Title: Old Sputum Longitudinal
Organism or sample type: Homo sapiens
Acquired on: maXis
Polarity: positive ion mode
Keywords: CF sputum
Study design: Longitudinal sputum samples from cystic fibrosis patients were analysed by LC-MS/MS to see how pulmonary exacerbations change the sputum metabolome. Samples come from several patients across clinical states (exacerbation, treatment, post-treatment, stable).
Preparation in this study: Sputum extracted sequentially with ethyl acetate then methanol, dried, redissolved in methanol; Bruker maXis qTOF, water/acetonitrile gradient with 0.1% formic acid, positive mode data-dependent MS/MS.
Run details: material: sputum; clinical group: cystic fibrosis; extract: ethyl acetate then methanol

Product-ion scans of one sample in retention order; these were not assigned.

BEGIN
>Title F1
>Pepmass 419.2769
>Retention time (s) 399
m/z       abundance
113.021   130
148.933   118
149.018   123
155.065   146
171.059   137
174.997   123
179.967   116
222.007   123
225.109   118
261.106   141
264.270   137
277.087   104
293.128   181
293.153   123
337.214   167
402.164   104
416.740   148
419.275   999
END

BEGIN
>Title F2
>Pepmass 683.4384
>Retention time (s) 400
m/z       abundance
133.079   138
147.110   180
160.965   165
161.005   132
325.223   144
399.215   183
400.784   183
436.895   132
492.152   153
492.836   180
540.918   192
549.106   129
553.011   189
569.388   126
613.167   141
642.977   135
681.395   129
683.435   999
END

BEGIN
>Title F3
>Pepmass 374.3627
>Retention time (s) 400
m/z       abundance
117.030   300
118.078   271
119.009   320
136.933   266
140.052   276
145.083   310
162.937   413
198.961   261
214.888   325
229.061   325
258.039   290
264.261   271
285.956   310
309.134   280
326.340   999
327.337   290
360.250   251
372.301   261
END

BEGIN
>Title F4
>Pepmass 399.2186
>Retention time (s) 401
m/z       abundance
109.017   414
118.949   478
133.058   592
162.942   435
164.031   435
171.116   378
214.935   378
243.143   371
248.151   450
254.069   414
256.000   428
301.140   385
305.054   371
334.239   421
340.073   442
340.355   999
362.751   457
371.272   378
END

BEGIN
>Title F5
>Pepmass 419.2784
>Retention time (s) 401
m/z       abundance
136.047   183
149.013   176
171.064   230
204.926   166
250.151   200
251.033   196
283.040   166
292.125   173
309.119   156
321.134   163
347.236   247
364.833   156
371.265   190
376.991   193
383.154   200
387.141   156
417.260   163
419.274   999
END

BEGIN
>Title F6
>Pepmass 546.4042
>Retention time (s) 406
m/z       abundance
82.076    579
119.040   495
121.059   999
131.085   537
133.080   957
165.085   487
197.983   487
209.045   420
245.179   437
247.206   739
253.140   453
265.253   537
268.862   462
290.987   445
291.233   982
305.924   453
399.156   487
509.080   445
END

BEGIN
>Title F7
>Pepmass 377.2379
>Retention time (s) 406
m/z       abundance
104.995   240
119.010   999
119.027   280
120.840   184
149.091   290
180.955   214
184.944   229
185.087   178
208.209   184
209.039   255
220.923   326
222.015   224
257.141   194
265.033   235
316.198   245
353.197   219
362.246   306
375.251   805
END

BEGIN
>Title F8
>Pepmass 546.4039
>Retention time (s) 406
m/z       abundance
67.050    293
121.059   278
133.080   999
134.082   546
135.086   304
161.103   278
165.085   293
177.108   598
193.050   293
228.230   278
247.206   608
248.206   433
263.213   376
289.222   293
291.235   427
292.229   376
327.346   355
403.273   360
END

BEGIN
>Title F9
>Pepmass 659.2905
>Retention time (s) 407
m/z       abundance
95.078    308
134.998   383
179.100   333
337.207   333
345.019   320
352.188   289
372.984   302
453.239   346
455.100   302
469.171   327
517.368   396
590.618   289
591.421   302
592.370   339
655.477   396
656.063   346
657.276   339
659.281   999
END

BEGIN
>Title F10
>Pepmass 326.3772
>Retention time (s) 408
m/z       abundance
97.983    96
107.075   96
148.962   68
153.082   114
179.103   141
184.209   112
186.214   271
186.911   150
187.218   80
198.204   96
201.074   105
204.932   93
212.219   55
228.137   86
229.067   105
288.056   139
302.205   80
326.376   999
END

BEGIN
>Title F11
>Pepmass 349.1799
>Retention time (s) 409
m/z       abundance
91.045    208
105.101   167
147.023   236
178.996   204
182.071   245
184.068   999
185.063   192
192.131   167
193.153   163
201.904   163
219.164   204
243.087   179
253.137   241
257.116   184
264.265   371
265.266   159
290.872   184
305.127   151
END

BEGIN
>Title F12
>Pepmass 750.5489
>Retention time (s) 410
m/z       abundance
148.960   337
157.098   355
203.172   331
209.146   331
263.129   337
361.271   999
362.261   349
375.248   858
387.282   527
388.283   527
405.341   374
425.415   454
487.220   405
609.476   478
610.790   398
611.572   337
618.999   380
625.844   386
END

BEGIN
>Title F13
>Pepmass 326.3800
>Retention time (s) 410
m/z       abundance
101.976   19
154.941   235
186.217   194
188.945   179
189.035   149
202.020   142
205.109   186
225.035   149
268.253   116
270.990   246
281.052   171
281.098   157
284.296   175
292.030   183
301.161   168
319.016   171
326.376   999
END

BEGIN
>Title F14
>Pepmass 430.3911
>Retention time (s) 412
m/z       abundance
115.875   141
133.095   153
134.091   153
151.036   141
160.138   147
184.063   138
212.997   276
229.009   197
237.300   147
261.206   147
265.069   162
283.833   138
298.302   250
301.355   173
311.288   999
323.245   150
340.936   153
347.878   194
END

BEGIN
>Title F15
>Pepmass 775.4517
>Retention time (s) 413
m/z       abundance
159.003   246
185.182   193
203.173   216
258.224   183
266.889   210
313.173   396
313.219   206
329.315   186
361.278   486
370.759   180
387.286   290
399.216   999
399.283   220
401.220   320
433.247   193
463.221   176
629.243   220
659.267   186
END

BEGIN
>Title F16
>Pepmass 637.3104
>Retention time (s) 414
m/z       abundance
263.206   225
291.228   357
300.075   253
331.213   225
337.019   241
375.243   233
393.086   377
394.081   225
397.278   413
431.886   281
466.129   265
469.119   237
525.175   365
526.178   525
581.241   999
582.239   345
635.148   293
637.310   281
END

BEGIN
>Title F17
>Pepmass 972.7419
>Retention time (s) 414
m/z       abundance
140.101   439
149.137   456
314.089   456
331.213   405
376.752   603
419.160   388
449.295   413
580.278   534
600.342   456
606.128   388
613.601   482
630.618   999
631.619   422
649.628   413
794.505   405
880.472   405
929.103   370
956.725   379
END

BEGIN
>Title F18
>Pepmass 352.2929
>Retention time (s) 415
m/z       abundance
78.931    120
95.076    98
104.100   102
141.120   100
143.046   105
144.131   100
155.102   96
164.857   133
182.108   107
182.960   98
184.067   999
185.068   96
187.028   102
197.010   111
264.265   561
265.270   150
289.970   105
293.071   96
END

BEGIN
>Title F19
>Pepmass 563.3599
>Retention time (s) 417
m/z       abundance
181.045   171
215.022   131
270.275   182
293.168   999
293.225   100
294.174   310
295.181   120
306.122   109
335.204   109
339.032   104
371.265   126
373.753   109
401.756   142
421.734   104
515.370   100
547.471   109
560.126   102
561.391   113
END

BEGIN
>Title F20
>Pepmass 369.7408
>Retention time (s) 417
m/z       abundance
90.924    542
106.080   403
182.111   527
196.064   426
198.966   449
230.176   410
243.137   410
264.263   743
267.161   736
278.174   472
321.120   426
322.991   426
337.201   403
345.222   542
362.258   999
362.766   899
363.260   441
365.761   426
END

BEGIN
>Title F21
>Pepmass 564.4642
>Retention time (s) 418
m/z       abundance
149.125   163
213.138   127
270.277   434
271.275   249
293.168   999
294.171   257
295.179   188
313.198   133
321.200   387
337.269   144
343.000   180
421.015   133
453.044   144
459.333   169
484.484   138
502.378   136
562.419   185
564.459   592
END

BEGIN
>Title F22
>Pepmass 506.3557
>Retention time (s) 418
m/z       abundance
254.138   490
265.001   481
307.227   490
334.236   565
380.763   509
386.472   565
386.961   584
407.154   679
419.747   519
451.495   575
467.109   519
487.796   547
497.844   547
498.488   763
504.248   603
504.315   999
504.351   537
506.349   584
END

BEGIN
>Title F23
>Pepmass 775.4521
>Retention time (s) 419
m/z       abundance
149.127   70
159.001   93
180.039   75
203.173   70
218.979   70
263.187   77
264.268   77
275.100   70
315.233   77
361.273   164
362.285   73
387.293   109
399.214   999
400.223   316
403.173   78
633.352   92
680.305   86
771.492   110
END

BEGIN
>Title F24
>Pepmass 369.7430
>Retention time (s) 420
m/z       abundance
104.100   434
111.108   262
127.038   285
180.950   646
241.051   271
242.031   271
261.148   303
264.264   375
265.278   339
288.015   271
311.250   271
313.204   271
341.730   280
353.264   267
362.256   999
362.423   330
362.765   285
364.252   276
END

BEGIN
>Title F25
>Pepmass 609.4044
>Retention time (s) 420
m/z       abundance
129.976   687
135.093   671
147.043   749
276.008   874
280.152   905
289.141   765
320.881   765
346.191   687
358.270   624
369.309   671
371.763   843
389.250   780
434.201   858
459.375   718
511.255   640
540.187   874
551.192   999
607.579   874
END

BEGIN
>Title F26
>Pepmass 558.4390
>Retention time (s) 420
m/z       abundance
133.082   528
165.080   396
184.076   578
209.114   578
256.258   652
261.212   446
270.274   429
302.251   454
316.665   553
349.267   388
362.258   966
371.262   999
371.775   421
380.278   495
392.802   421
426.006   454
463.174   487
558.437   636
END

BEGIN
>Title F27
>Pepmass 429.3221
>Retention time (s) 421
m/z       abundance
148.989   177
158.967   238
184.071   188
190.013   188
194.996   223
226.943   207
264.260   184
279.273   165
285.089   173
288.917   230
298.083   169
309.288   211
316.191   207
320.009   173
343.188   184
344.221   169
427.667   177
429.317   999
END

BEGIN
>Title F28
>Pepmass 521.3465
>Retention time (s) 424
m/z       abundance
142.939   235
192.970   213
223.075   230
226.245   230
252.144   217
325.158   213
330.080   217
342.908   213
348.145   291
350.897   217
371.265   217
371.775   235
386.862   226
400.111   300
423.128   213
446.289   256
518.310   239
521.348   999
END

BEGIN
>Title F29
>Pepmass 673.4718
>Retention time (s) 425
m/z       abundance
95.080    437
138.048   444
236.892   368
285.243   368
296.203   444
304.895   389
313.113   347
343.183   548
345.052   465
366.264   375
387.266   361
399.214   999
417.134   444
421.187   395
502.516   409
510.872   416
520.373   423
636.972   472
END

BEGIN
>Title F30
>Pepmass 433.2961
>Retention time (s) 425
m/z       abundance
127.028   838
135.073   676
159.102   969
226.823   867
229.004   955
267.091   793
268.999   779
289.127   999
295.202   881
302.174   749
313.205   720
327.962   705
331.213   838
335.077   793
371.759   735
376.833   690
391.069   793
431.258   808
END

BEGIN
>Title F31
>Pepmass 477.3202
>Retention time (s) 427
m/z       abundance
146.985   949
169.050   966
178.961   982
216.129   866
223.055   932
247.018   866
264.257   916
289.127   899
301.058   833
311.285   999
329.170   916
343.188   849
347.077   866
363.160   849
371.257   849
389.352   916
418.419   899
474.283   849
END

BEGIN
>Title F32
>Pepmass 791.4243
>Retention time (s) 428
m/z       abundance
184.065   179
264.198   179
399.212   575
400.217   286
414.294   179
415.190   999
417.192   272
418.193   327
419.286   238
421.223   183
481.769   179
499.181   238
618.316   220
666.477   200
666.514   207
725.556   234
788.539   251
789.539   186
END

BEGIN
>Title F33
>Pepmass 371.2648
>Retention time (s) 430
m/z       abundance
107.034   282
110.102   282
180.955   314
198.968   458
240.025   291
241.267   273
248.129   296
252.252   324
264.264   999
271.105   291
277.080   278
289.147   291
362.256   879
362.755   439
363.763   314
364.254   490
369.427   351
371.263   509
END

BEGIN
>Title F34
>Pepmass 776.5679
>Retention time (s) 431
m/z       abundance
119.079   313
133.100   383
138.048   524
184.063   519
203.174   335
215.174   313
292.105   319
361.270   443
386.710   351
387.286   999
399.215   330
413.287   351
422.255   443
510.104   335
522.454   346
552.329   319
586.670   346
635.536   405
END

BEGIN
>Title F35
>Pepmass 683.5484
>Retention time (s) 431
m/z       abundance
129.985   193
161.119   327
176.985   206
184.868   210
243.028   260
255.231   227
313.178   218
320.187   227
353.266   999
354.265   336
370.786   210
371.660   193
443.830   206
465.047   239
475.900   189
505.106   264
556.427   210
587.735   277
END

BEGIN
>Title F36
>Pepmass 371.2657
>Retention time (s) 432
m/z       abundance
95.076    183
162.942   186
170.019   195
239.139   301
253.140   350
255.237   213
264.261   332
266.139   192
273.153   213
274.035   192
338.721   201
362.152   186
362.252   999
362.755   360
363.260   222
368.424   423
369.429   375
371.264   402
END

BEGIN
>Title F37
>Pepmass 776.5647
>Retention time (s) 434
m/z       abundance
132.087   250
165.159   250
171.111   322
184.068   999
264.270   303
284.189   283
336.170   255
349.263   274
361.269   288
362.272   274
387.286   428
388.287   264
389.264   274
413.267   581
421.245   298
575.257   293
637.565   255
714.267   303
END

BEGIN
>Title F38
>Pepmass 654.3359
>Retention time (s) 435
m/z       abundance
51.047    283
132.042   256
194.133   256
264.264   400
265.270   335
374.315   358
376.247   595
385.135   283
393.086   265
465.738   330
495.016   288
525.180   246
538.099   260
570.376   283
581.239   999
600.261   265
637.298   790
638.302   441
END

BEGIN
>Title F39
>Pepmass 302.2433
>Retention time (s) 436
m/z       abundance
113.055   999
129.156   196
162.985   376
213.066   401
267.771   128
268.145   154
270.012   239
276.233   307
END

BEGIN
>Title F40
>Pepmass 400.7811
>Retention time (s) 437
m/z       abundance
159.005   795
171.064   422
184.074   767
237.104   506
240.023   450
248.142   485
255.084   415
262.152   598
272.003   535
307.788   485
351.184   464
362.266   492
369.324   443
369.764   900
370.254   506
371.254   999
398.431   436
399.205   500
END

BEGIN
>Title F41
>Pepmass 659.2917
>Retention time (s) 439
m/z       abundance
127.075   131
138.054   117
168.061   110
243.115   138
267.128   158
323.183   278
337.218   110
367.956   110
384.031   113
409.204   115
425.218   115
522.213   129
532.529   126
590.628   138
605.017   117
639.326   129
656.104   133
659.291   999
END

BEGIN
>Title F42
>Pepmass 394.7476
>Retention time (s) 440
m/z       abundance
119.079   452
191.131   474
210.111   518
258.036   685
265.270   663
267.110   481
283.030   539
309.130   445
343.203   481
362.758   999
363.251   445
365.138   445
366.759   474
371.255   525
371.817   510
372.267   518
380.263   445
393.207   525
END

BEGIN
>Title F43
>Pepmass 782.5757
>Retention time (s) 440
m/z       abundance
184.069   999
208.135   241
233.047   263
252.157   213
356.905   227
388.234   263
422.253   250
429.244   286
443.247   236
449.177   227
496.535   254
522.521   213
536.139   241
563.800   227
637.500   286
638.545   245
639.541   254
780.681   218
END

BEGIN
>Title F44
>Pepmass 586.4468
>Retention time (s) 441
m/z       abundance
119.906   413
122.094   429
135.007   429
167.098   454
168.035   446
251.087   388
264.260   446
270.276   999
287.013   644
307.192   586
339.201   454
345.189   512
356.164   454
362.758   495
372.266   413
402.015   396
501.905   380
544.148   405
END

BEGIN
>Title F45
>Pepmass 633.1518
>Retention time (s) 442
m/z       abundance
137.121   91
247.202   81
307.255   88
317.175   96
327.102   117
353.264   101
393.129   117
447.298   95
469.112   81
496.118   93
525.173   223
568.192   83
581.243   999
581.295   91
582.243   135
631.380   88
631.425   86
633.153   296
END

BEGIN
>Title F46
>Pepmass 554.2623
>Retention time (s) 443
m/z       abundance
101.053   680
105.058   624
153.087   818
180.953   874
191.957   735
251.087   624
270.117   707
280.035   680
355.065   707
355.121   999
372.258   763
381.151   805
385.183   791
407.965   707
413.230   638
420.048   791
444.832   777
485.141   694
END

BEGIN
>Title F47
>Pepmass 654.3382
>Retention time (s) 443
m/z       abundance
177.053   327
184.067   362
255.167   269
313.117   339
321.198   269
331.213   310
339.241   286
343.262   333
370.234   310
485.772   362
507.277   286
541.751   280
568.320   310
581.240   444
599.261   280
635.371   321
637.310   999
651.261   368
END

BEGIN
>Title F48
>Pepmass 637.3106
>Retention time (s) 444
m/z       abundance
147.108   72
191.076   75
239.038   84
337.019   99
337.214   76
353.269   101
371.234   68
393.084   133
445.231   69
525.177   225
527.728   68
581.238   999
581.342   74
582.242   509
582.326   101
583.242   139
635.145   120
637.307   300
END

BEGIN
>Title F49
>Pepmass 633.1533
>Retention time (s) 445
m/z       abundance
118.061   160
204.083   150
265.273   162
302.206   282
313.176   133
331.014   128
337.028   140
353.264   191
388.241   147
442.757   133
444.207   145
520.509   147
525.183   270
525.281   135
580.920   142
581.234   999
581.309   157
607.377   145
END

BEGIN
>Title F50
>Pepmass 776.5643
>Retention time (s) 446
m/z       abundance
156.144   353
184.067   938
184.090   415
197.233   367
274.094   387
287.269   415
361.270   374
366.145   394
387.286   999
388.238   517
388.290   788
390.274   374
416.291   666
493.211   380
522.681   360
633.862   394
635.531   639
774.536   462
END

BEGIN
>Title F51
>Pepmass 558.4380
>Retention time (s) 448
m/z       abundance
129.980   395
183.168   426
240.023   426
256.259   937
283.173   519
297.060   418
298.948   488
308.148   480
316.141   403
329.296   426
367.227   511
371.257   434
380.274   604
395.172   403
412.086   403
511.677   426
555.854   596
558.434   999
END

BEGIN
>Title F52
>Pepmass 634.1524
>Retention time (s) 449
m/z       abundance
147.112   72
183.227   79
313.176   95
352.188   101
353.272   181
357.355   73
393.086   157
393.994   97
397.273   195
448.865   81
497.804   87
525.178   354
525.345   76
576.350   81
581.239   999
582.248   298
593.386   79
601.488   132
END

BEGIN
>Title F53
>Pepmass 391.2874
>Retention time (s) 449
m/z       abundance
113.124   270
124.012   250
137.996   258
147.108   246
167.025   254
184.067   246
252.153   254
264.274   270
265.267   332
266.230   287
362.252   430
371.227   250
371.264   999
371.760   475
373.250   270
380.262   454
380.761   434
382.761   422
END

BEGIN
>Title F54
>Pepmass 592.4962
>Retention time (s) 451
m/z       abundance
104.099   269
144.985   269
222.897   285
261.029   295
265.140   331
268.729   269
325.215   326
334.207   310
337.159   269
405.838   280
415.258   274
423.239   274
485.759   295
530.387   321
550.907   280
574.484   326
590.350   347
592.489   999
END

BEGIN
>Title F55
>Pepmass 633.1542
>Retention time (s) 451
m/z       abundance
199.084   152
256.255   155
264.260   157
313.177   160
337.042   149
337.075   152
339.248   152
353.287   166
364.362   174
376.338   171
480.328   168
525.170   649
525.217   251
538.491   179
581.242   999
598.423   174
631.418   168
633.151   359
END

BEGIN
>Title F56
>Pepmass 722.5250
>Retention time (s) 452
m/z       abundance
135.111   165
263.193   165
305.134   179
337.271   485
338.278   245
361.270   546
364.259   211
390.278   433
394.744   193
395.322   165
467.199   237
542.486   684
543.484   404
559.523   170
585.528   303
659.285   234
666.482   999
679.463   347
END

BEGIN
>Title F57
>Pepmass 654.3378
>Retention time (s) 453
m/z       abundance
89.916    148
168.066   156
293.924   156
305.176   148
313.109   206
321.209   187
350.994   165
375.077   165
381.466   162
471.246   165
528.304   148
581.241   999
582.265   165
589.405   179
599.249   234
637.302   315
638.305   176
651.104   151
END

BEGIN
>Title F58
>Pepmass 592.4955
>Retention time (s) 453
m/z       abundance
211.101   604
262.139   629
274.111   740
282.274   641
284.159   592
298.307   728
298.333   752
302.163   617
357.201   826
376.288   617
408.367   629
513.245   765
514.350   999
529.425   666
531.992   654
538.094   703
577.540   666
590.531   678
END

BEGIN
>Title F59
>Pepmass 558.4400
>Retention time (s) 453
m/z       abundance
129.976   680
199.087   709
221.097   724
222.146   709
236.130   869
256.258   666
257.257   782
257.282   695
264.266   984
273.183   695
320.137   709
380.251   796
445.193   680
494.113   666
494.232   970
525.300   999
555.268   724
558.439   927
END

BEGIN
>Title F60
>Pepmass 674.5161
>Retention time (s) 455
m/z       abundance
184.063   426
264.263   343
293.126   278
297.091   272
311.117   396
311.259   290
311.265   662
339.267   296
343.186   999
345.202   390
349.695   290
361.202   284
371.272   278
446.247   367
496.238   337
506.342   355
581.246   467
671.940   343
END

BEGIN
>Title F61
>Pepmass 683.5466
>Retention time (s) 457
m/z       abundance
187.090   88
221.174   101
276.928   106
280.255   93
309.008   90
329.918   97
343.173   92
350.763   93
353.263   999
355.267   86
369.232   115
371.258   132
374.939   86
381.264   99
413.238   121
469.968   86
641.084   249
681.006   86
END

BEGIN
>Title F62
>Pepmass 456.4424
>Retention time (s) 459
m/z       abundance
84.874    163
116.053   160
200.195   797
201.156   176
218.214   154
249.947   170
283.207   173
283.257   999
284.256   218
285.260   157
311.710   192
312.156   163
339.212   170
345.122   176
353.174   154
360.858   173
381.275   170
454.408   205
END

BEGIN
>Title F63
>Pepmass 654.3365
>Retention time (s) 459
m/z       abundance
147.113   175
186.117   191
203.184   208
267.117   169
292.088   175
313.198   175
321.966   185
323.194   266
352.218   211
454.247   230
461.010   169
566.894   172
581.245   999
582.250   383
583.243   311
596.395   208
637.300   399
638.310   276
END

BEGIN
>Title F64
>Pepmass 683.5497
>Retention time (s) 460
m/z       abundance
111.986   112
264.259   90
283.200   99
351.262   93
352.322   91
353.264   999
354.277   108
355.263   225
399.212   101
405.225   101
420.052   106
465.313   91
496.251   123
496.756   119
518.835   93
538.352   99
587.749   95
615.578   91
END

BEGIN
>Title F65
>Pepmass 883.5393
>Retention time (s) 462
m/z       abundance
184.068   126
219.978   135
235.901   124
282.301   103
327.685   118
356.908   114
508.541   129
544.236   137
552.211   120
553.254   999
553.305   189
553.340   124
554.255   431
556.259   182
709.511   116
720.272   105
721.500   114
723.570   141
END

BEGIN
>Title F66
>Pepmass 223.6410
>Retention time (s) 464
m/z       abundance
98.969    166
100.963   132
100.983   160
112.987   145
123.095   80
123.110   114
130.995   999
132.999   172
143.022   166
149.007   381
151.009   132
171.087   117
183.909   108
194.993   166
208.976   246
210.002   188
210.108   40
END

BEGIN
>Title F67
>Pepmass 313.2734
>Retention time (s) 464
m/z       abundance
99.037    999
105.058   408
127.037   495
183.044   434
297.152   191
END

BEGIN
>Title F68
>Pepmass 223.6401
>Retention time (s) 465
m/z       abundance
98.966    231
130.996   999
137.959   172
140.026   200
143.003   165
145.990   157
149.004   548
167.015   200
181.092   55
192.004   114
194.144   192
206.104   192
206.256   59
207.028   145
208.973   215
END

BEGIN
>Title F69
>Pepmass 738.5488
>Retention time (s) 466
m/z       abundance
162.133   372
179.980   319
180.039   301
184.073   343
203.181   331
205.186   337
215.138   378
221.165   390
361.272   999
362.322   301
378.278   443
430.291   384
456.310   337
557.459   367
563.365   296
597.513   467
598.510   307
721.222   426
END

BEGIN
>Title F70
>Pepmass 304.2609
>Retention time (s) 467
m/z       abundance
98.054    310
110.965   396
113.052   379
121.015   448
123.075   465
127.958   388
137.003   999
137.931   491
142.015   525
149.125   456
155.011   413
181.036   250
190.972   482
207.036   448
299.193   353
302.305   344
END

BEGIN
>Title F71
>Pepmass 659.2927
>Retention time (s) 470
m/z       abundance
138.051   36
214.060   35
236.231   39
262.068   36
264.263   43
292.102   41
323.177   37
351.035   39
370.897   39
371.737   41
377.076   48
379.254   36
382.823   39
566.344   35
635.281   35
640.333   36
657.215   35
659.286   999
END

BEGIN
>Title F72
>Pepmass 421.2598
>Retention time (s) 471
m/z       abundance
136.066   509
137.042   463
147.108   463
153.051   999
168.053   400
171.057   509
171.129   409
231.043   436
233.983   518
251.125   481
265.270   518
281.863   400
328.178   490
332.209   454
344.963   463
357.058   409
360.703   581
363.046   481
END

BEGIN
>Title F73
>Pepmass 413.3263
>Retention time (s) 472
m/z       abundance
119.089   999
124.995   592
149.049   500
171.061   476
198.958   465
210.117   557
224.191   511
228.937   802
231.176   511
264.263   523
267.136   616
319.201   871
335.186   476
343.191   732
362.761   720
372.270   511
396.430   557
411.291   592
END

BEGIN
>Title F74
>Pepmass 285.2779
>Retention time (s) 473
m/z       abundance
113.050   999
114.053   226
124.905   152
125.051   231
158.921   247
159.057   226
207.048   216
209.103   216
242.148   79
270.964   163
END
